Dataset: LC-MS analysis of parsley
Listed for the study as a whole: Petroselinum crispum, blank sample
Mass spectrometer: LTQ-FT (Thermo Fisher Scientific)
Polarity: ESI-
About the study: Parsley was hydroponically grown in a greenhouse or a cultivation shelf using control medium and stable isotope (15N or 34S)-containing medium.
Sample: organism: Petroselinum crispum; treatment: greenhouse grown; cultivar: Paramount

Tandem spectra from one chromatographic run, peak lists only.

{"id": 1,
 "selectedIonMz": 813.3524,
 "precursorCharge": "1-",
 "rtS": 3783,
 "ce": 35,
 "moz": [769.311],
 "relInt": [1.00]}

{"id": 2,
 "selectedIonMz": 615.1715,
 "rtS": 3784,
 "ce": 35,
 "moz": [307.120, 325.164, 349.094, 367.365, 389.088, 425.214, 427.255, 451.200, 469.221, 471.180, 509.302, 513.035, 543.305, 553.246, 569.092, 571.157, 579.267, 585.015, 593.277, 596.452, 597.334],
 "relInt": [0.20, 0.10, 0.13, 0.07, 0.07, 0.10, 0.47, 0.18, 1.00, 0.90, 0.30, 0.39, 0.06, 0.29, 0.05, 0.37, 0.05, 0.05, 0.04, 0.11, 0.35]}

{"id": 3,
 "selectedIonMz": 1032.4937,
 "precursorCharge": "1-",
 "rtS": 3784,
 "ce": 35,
 "moz": [306.284, 307.173, 348.197, 618.291, 698.323, 701.094, 723.483, 724.597, 760.062, 824.002, 904.577, 953.385, 971.254, 989.379, 997.445, 1014.278, 1015.354],
 "relInt": [0.07, 0.08, 0.12, 0.09, 0.11, 0.05, 0.05, 0.06, 0.04, 0.05, 0.22, 0.10, 0.86, 0.05, 0.60, 0.04, 1.00]}

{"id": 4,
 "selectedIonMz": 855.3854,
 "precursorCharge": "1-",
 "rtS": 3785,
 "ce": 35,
 "moz": [269.260, 283.352, 335.139, 425.188, 547.592, 587.272, 618.399, 638.219, 646.356, 655.768, 668.165, 691.470, 694.971, 742.314, 767.180, 770.295, 793.582, 796.318, 803.551, 809.803, 812.048, 814.575, 818.484, 820.408, 838.304],
 "relInt": [0.20, 0.08, 0.38, 0.07, 0.39, 0.11, 0.09, 0.22, 0.15, 0.09, 0.18, 0.42, 0.09, 0.24, 0.13, 0.10, 0.07, 0.47, 0.09, 0.12, 1.00, 0.36, 0.09, 0.27, 0.42]}

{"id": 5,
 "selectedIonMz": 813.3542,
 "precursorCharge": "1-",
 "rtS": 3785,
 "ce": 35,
 "moz": [769.402],
 "relInt": [1.00]}

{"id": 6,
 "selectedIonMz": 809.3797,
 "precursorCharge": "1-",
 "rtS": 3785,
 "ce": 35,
 "moz": [397.269, 415.288, 559.133, 577.243, 744.971, 790.865],
 "relInt": [0.21, 0.08, 1.00, 0.39, 0.06, 0.09]}

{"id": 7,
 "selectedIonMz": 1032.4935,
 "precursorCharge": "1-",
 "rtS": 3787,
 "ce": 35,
 "moz": [306.360, 690.391, 698.215, 903.785, 904.567, 953.364, 970.457, 971.415, 979.395, 997.420, 1011.035, 1015.310],
 "relInt": [0.07, 0.05, 0.05, 0.07, 0.10, 0.14, 0.11, 0.65, 0.09, 0.41, 0.04, 1.00]}

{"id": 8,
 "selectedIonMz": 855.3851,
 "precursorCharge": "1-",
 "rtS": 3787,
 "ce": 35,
 "moz": [353.175, 512.129, 546.136, 562.904, 564.512, 600.083, 674.880, 690.689, 699.394, 720.036, 722.326, 781.773, 792.996, 795.959, 809.995, 812.195, 826.511, 837.679, 838.461],
 "relInt": [0.26, 0.07, 0.11, 0.20, 0.08, 0.06, 0.09, 0.25, 0.23, 0.19, 0.81, 0.16, 0.08, 0.09, 0.09, 0.58, 0.44, 0.16, 1.00]}

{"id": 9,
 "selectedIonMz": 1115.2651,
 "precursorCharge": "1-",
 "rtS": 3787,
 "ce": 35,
 "moz": [390.118, 461.712, 484.041, 615.074, 659.472, 702.867, 721.117, 761.436, 780.062, 823.665, 840.673, 842.828, 863.348, 880.651, 919.213, 935.863, 938.645, 980.941, 999.318, 1000.563, 1010.681, 1027.218, 1029.101, 1052.683, 1071.118, 1072.143, 1096.443, 1097.468],
 "relInt": [0.11, 0.05, 0.21, 0.06, 0.12, 0.06, 0.10, 0.06, 0.23, 0.06, 0.39, 0.13, 0.07, 0.06, 0.11, 0.25, 0.15, 0.30, 0.35, 0.08, 0.07, 1.00, 0.06, 0.06, 0.75, 0.13, 0.11, 0.13]}

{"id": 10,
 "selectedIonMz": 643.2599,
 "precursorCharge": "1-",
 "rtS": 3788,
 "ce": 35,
 "moz": [545.132, 567.123, 599.251, 610.897],
 "relInt": [0.24, 0.07, 1.00, 0.07]}

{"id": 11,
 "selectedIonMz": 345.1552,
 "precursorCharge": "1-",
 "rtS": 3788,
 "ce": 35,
 "moz": [112.846, 147.006, 160.989, 183.094, 225.135, 281.040, 283.172, 300.888, 316.881, 326.260, 327.343],
 "relInt": [0.11, 0.04, 0.50, 1.00, 0.11, 0.28, 0.09, 0.18, 0.09, 0.07, 0.74]}

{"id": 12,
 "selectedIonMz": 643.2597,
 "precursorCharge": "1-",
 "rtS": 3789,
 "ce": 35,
 "moz": [545.346, 599.234, 611.438, 625.401],
 "relInt": [0.15, 1.00, 0.05, 0.05]}

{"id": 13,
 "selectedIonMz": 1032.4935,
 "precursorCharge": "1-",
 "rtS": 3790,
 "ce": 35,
 "moz": [293.970, 306.108, 307.263, 308.247, 530.330, 699.514, 716.307, 761.434, 791.106, 843.698, 849.655, 905.443, 941.319, 953.327, 954.462, 972.391, 980.508, 998.218, 1011.751, 1016.318],
 "relInt": [0.06, 0.13, 0.10, 0.13, 0.05, 0.14, 0.20, 0.06, 0.05, 0.06, 0.11, 0.05, 0.09, 0.15, 0.07, 0.75, 0.12, 0.17, 0.10, 1.00]}

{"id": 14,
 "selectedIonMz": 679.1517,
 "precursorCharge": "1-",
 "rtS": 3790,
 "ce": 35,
 "moz": [635.244, 660.458, 661.230],
 "relInt": [1.00, 0.05, 0.05]}

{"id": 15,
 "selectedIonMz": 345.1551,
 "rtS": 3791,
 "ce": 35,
 "moz": [100.964, 112.996, 142.946, 161.010, 183.117, 281.081, 297.193, 299.158, 301.024, 313.240, 327.264, 329.167],
 "relInt": [0.09, 0.04, 0.11, 0.70, 1.00, 0.27, 0.04, 0.09, 0.18, 0.05, 0.76, 0.04]}

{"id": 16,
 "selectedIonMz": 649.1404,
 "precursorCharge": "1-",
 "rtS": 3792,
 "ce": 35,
 "moz": [605.171, 617.382],
 "relInt": [1.00, 0.05]}

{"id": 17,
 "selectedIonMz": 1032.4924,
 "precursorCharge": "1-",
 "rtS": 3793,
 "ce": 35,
 "moz": [306.378, 307.165, 308.075, 331.010, 348.429, 514.700, 699.400, 742.723, 824.852, 887.129, 901.244, 905.683, 948.090, 948.692, 954.227, 969.763, 972.095, 972.757, 980.259, 990.323, 998.315, 1000.184, 1016.297, 1017.093],
 "relInt": [0.23, 0.16, 0.31, 0.08, 0.09, 0.06, 0.07, 0.07, 0.05, 0.05, 0.08, 0.11, 0.05, 0.06, 0.33, 0.07, 0.84, 0.26, 0.15, 0.19, 0.65, 0.04, 1.00, 0.05]}

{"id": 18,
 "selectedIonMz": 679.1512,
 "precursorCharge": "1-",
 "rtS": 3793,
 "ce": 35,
 "moz": [635.136],
 "relInt": [1.00]}

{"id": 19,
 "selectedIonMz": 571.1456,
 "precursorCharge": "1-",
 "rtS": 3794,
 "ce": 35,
 "moz": [187.076, 307.076, 427.301, 453.189, 471.176, 495.128, 527.142, 539.098, 553.154],
 "relInt": [0.06, 0.06, 0.17, 0.13, 0.97, 0.20, 0.26, 1.00, 0.08]}

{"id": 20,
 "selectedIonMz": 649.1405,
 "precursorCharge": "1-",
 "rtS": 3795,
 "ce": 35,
 "moz": [605.237],
 "relInt": [1.00]}

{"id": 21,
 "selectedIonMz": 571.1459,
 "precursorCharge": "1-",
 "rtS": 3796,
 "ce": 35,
 "moz": [307.012, 375.129, 427.270, 453.058, 471.221, 495.181, 525.185, 526.635, 527.366, 539.081, 553.229],
 "relInt": [0.07, 0.05, 0.12, 0.07, 1.00, 0.21, 0.05, 0.11, 0.13, 0.74, 0.07]}

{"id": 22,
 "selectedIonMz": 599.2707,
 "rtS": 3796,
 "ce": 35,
 "moz": [285.219, 311.071, 313.306, 357.339, 387.095, 417.349, 426.002, 438.176, 449.255, 461.979, 513.355, 538.900, 552.884, 555.188, 557.366, 563.174, 571.742, 581.168],
 "relInt": [0.05, 0.06, 0.17, 0.06, 0.04, 0.16, 0.06, 0.06, 0.08, 0.04, 0.06, 0.18, 0.08, 1.00, 0.04, 0.54, 0.04, 0.59]}

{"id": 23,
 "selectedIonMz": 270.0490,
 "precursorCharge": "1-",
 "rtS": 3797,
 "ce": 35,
 "moz": [149.054, 150.058, 151.043, 151.966, 159.023, 181.072, 181.974, 183.134, 184.097, 198.104, 201.195, 202.009, 224.192, 225.074, 226.077, 227.147, 228.097, 251.271, 252.230],
 "relInt": [0.19, 0.05, 0.14, 0.06, 0.08, 0.08, 0.12, 0.19, 0.07, 0.05, 0.22, 0.08, 0.13, 1.00, 0.70, 0.16, 0.10, 0.08, 0.06]}

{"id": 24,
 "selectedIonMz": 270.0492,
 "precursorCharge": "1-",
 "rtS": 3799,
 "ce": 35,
 "moz": [149.036, 150.037, 151.001, 159.029, 181.059, 183.035, 184.092, 197.110, 198.148, 201.086, 202.046, 224.227, 225.079, 226.093, 227.061, 227.965, 241.119, 251.041],
 "relInt": [0.31, 0.06, 0.17, 0.07, 0.13, 0.10, 0.05, 0.11, 0.06, 0.20, 0.07, 0.10, 1.00, 0.38, 0.19, 0.06, 0.07, 0.08]}

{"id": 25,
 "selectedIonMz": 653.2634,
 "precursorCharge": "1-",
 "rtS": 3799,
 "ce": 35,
 "moz": [249.186, 283.136, 403.294, 509.254, 635.198],
 "relInt": [0.05, 0.19, 1.00, 0.06, 0.04]}

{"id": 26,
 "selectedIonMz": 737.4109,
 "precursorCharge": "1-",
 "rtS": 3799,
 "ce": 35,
 "moz": [269.041, 311.113, 401.186, 442.480, 448.321, 473.207, 474.344, 501.159, 545.252, 563.341, 575.430, 585.224, 587.037, 597.581, 605.265, 649.289, 653.175, 659.224, 677.164, 685.299, 690.994, 693.212, 693.930, 695.208, 696.191, 705.501, 714.289, 719.536],
 "relInt": [0.16, 0.08, 0.17, 0.08, 0.06, 0.09, 0.12, 0.19, 0.20, 0.12, 0.24, 0.08, 0.53, 0.07, 0.18, 0.08, 0.09, 0.07, 0.91, 0.14, 0.40, 1.00, 0.10, 0.49, 0.08, 0.13, 0.19, 0.25]}

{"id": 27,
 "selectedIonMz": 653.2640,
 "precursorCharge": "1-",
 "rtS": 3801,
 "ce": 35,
 "moz": [249.065, 283.043, 403.308, 509.160, 607.256],
 "relInt": [0.05, 0.17, 1.00, 0.08, 0.04]}

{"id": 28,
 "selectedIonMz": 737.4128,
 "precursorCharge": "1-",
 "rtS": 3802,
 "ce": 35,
 "moz": [269.109, 368.318, 401.369, 473.170, 495.307, 502.674, 512.927, 533.276, 555.132, 561.508, 569.195, 575.203, 587.168, 597.170, 602.237, 605.185, 649.086, 677.254, 678.283, 690.523, 691.317, 693.348, 695.249, 697.345, 701.250, 702.045, 715.654, 718.960],
 "relInt": [0.34, 0.13, 0.18, 0.20, 0.09, 0.11, 0.17, 0.12, 0.12, 0.15, 0.11, 0.15, 0.85, 0.08, 0.20, 0.41, 0.21, 1.00, 0.34, 0.46, 0.66, 0.68, 0.63, 0.14, 0.08, 0.19, 0.14, 0.18]}

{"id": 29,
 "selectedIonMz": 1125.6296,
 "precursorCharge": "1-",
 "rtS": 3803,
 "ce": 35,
 "moz": [377.220, 380.197, 530.714, 533.271, 576.337, 583.510, 587.357, 601.544, 630.552, 644.351, 647.614, 686.603, 687.373, 704.684, 726.619, 757.189, 780.558, 836.466, 842.949, 854.409, 857.959, 897.444, 914.340, 915.869, 1028.870, 1064.432, 1081.229, 1107.366],
 "relInt": [0.17, 0.07, 0.05, 0.07, 0.09, 0.05, 0.52, 0.11, 0.07, 0.29, 0.13, 0.06, 0.13, 0.13, 0.04, 0.06, 0.05, 0.06, 0.06, 0.51, 0.09, 1.00, 0.10, 0.12, 0.06, 0.06, 0.06, 0.93]}

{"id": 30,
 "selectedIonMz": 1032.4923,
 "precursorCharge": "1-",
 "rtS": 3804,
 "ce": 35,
 "moz": [306.058, 638.991, 903.346, 952.389, 970.353, 996.379, 1014.344],
 "relInt": [1.00, 0.05, 0.08, 0.11, 0.56, 0.30, 0.78]}
